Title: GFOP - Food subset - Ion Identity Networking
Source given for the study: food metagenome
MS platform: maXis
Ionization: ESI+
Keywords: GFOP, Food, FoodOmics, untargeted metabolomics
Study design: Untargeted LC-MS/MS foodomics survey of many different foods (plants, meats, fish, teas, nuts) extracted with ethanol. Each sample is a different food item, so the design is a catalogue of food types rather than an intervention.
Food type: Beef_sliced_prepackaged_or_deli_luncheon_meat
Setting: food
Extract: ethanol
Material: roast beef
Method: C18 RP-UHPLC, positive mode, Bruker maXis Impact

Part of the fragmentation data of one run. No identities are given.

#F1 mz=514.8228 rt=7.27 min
	227.2012 : 999
	228.2036 : 108
	89.0607 : 75
	184.0723 : 71
	133.0872 : 66

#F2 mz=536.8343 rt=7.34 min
	227.2003 : 999
	228.2038 : 151
	133.0851 : 49

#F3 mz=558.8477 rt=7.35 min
	227.2009 : 999
	228.2043 : 176
	133.0853 : 41

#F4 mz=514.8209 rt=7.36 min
	227.2010 : 999
	228.2041 : 177

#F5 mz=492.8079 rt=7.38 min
	227.2007 : 999
	228.2052 : 146

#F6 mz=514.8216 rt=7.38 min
	227.2004 : 999
	228.2058 : 186
	89.0614 : 59
	133.0875 : 52

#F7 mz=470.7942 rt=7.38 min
	227.2006 : 999
	228.2039 : 164

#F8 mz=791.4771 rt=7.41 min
	791.4771 : 999
	227.2007 : 66
	228.2030 : 43
	229.2054 : 10
	255.2299 : 8

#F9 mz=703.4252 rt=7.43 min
	703.4235 : 999
	227.1991 : 117
	255.2317 : 93
	349.2378 : 33
	701.3917 : 23
	650.3841 : 22
	228.1983 : 22
	256.2387 : 17
	351.2453 : 17
	347.2140 : 16

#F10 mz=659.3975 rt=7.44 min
	659.3984 : 999
	255.2307 : 97
	227.2011 : 90
	133.0841 : 35
	657.3712 : 32
	301.1437 : 23

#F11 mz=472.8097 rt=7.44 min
	227.2006 : 999
	228.2049 : 163

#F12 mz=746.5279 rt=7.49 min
	383.2039 : 999
	384.2070 : 231
	227.2005 : 108

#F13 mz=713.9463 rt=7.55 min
	255.2320 : 999
	256.2351 : 136
	133.0855 : 110
	243.1231 : 49
	89.0592 : 46

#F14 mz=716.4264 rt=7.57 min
	255.2320 : 999
	716.4252 : 956
	256.2343 : 151
	713.4159 : 135
	133.0848 : 94
	713.9197 : 90
	714.4168 : 63
	603.4022 : 45
	714.9121 : 41
	257.2460 : 40

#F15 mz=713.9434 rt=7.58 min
	255.2325 : 999
	256.2342 : 176
	133.0862 : 101
	89.0607 : 71
	177.1138 : 61
	255.1859 : 55

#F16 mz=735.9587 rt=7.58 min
	255.2316 : 999
	256.2344 : 201
	89.0609 : 95
	133.0858 : 86
	337.1068 : 63
	177.1093 : 49

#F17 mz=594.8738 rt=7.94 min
	255.2321 : 999
	592.5410 : 560
	256.2345 : 194
	198.1846 : 159
	394.3806 : 146
	574.5275 : 100
	197.2018 : 98
	377.3568 : 79
	283.2650 : 76
	378.3464 : 66
	575.5253 : 63
	437.2381 : 41

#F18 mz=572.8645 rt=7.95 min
	255.2317 : 999
	256.2345 : 201
	89.0602 : 49
	133.0854 : 48

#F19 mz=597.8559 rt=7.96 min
	597.8593 : 999
	255.2313 : 733
	283.2634 : 265
	256.2357 : 195
	525.2820 : 90
	284.2675 : 69
	437.2341 : 69
	435.2218 : 60
	188.1059 : 56
	594.8170 : 56

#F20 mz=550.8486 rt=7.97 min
	255.2312 : 999
	256.2356 : 171
	133.0868 : 47

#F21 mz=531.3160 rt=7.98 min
	531.3141 : 999
	255.2316 : 608
	256.2358 : 119
	528.3069 : 35
	133.0854 : 27
	528.8124 : 26

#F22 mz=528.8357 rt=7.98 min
	255.2311 : 999
	256.2349 : 180
	89.0605 : 50

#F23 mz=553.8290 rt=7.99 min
	553.8282 : 999
	255.2310 : 958
	256.2355 : 141
	550.8204 : 78
	283.2646 : 65

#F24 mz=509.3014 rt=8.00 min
	509.3007 : 999
	255.2314 : 720
	256.2356 : 148
	133.0839 : 43
	506.7962 : 35
	303.1396 : 31

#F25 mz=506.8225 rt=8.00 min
	255.2310 : 999
	256.2354 : 202
	99.0448 : 42

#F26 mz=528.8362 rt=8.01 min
	255.2317 : 999
	256.2362 : 155
	133.0849 : 80

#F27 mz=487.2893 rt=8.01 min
	487.2884 : 999
	255.2318 : 770
	256.2332 : 140
	484.7813 : 87
	484.2755 : 84
	133.0857 : 44
	89.0609 : 33

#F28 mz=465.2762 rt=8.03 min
	255.2315 : 999
	465.2753 : 885
	462.2665 : 244
	238.0966 : 194
	260.1086 : 130
	256.2365 : 119
	462.7675 : 113
	233.0673 : 100
	251.0798 : 93
	277.0954 : 79
	139.0534 : 74

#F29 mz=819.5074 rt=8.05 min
	819.5076 : 999
	283.2636 : 105
	255.2313 : 55
	256.2354 : 37
	184.0733 : 31
	284.2664 : 24
	133.0860 : 16
	815.9875 : 12
	89.0615 : 10
	177.1106 : 9
	816.4902 : 8
	257.2366 : 8
	437.2329 : 7
	185.0771 : 5

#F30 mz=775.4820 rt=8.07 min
	775.4821 : 999
	283.2634 : 121
	255.2312 : 31
	284.2680 : 24
	256.2360 : 23
	133.0855 : 14
	771.9617 : 12
	772.4637 : 11
	257.2332 : 7
	177.1146 : 6
	184.0731 : 6
	772.9624 : 5
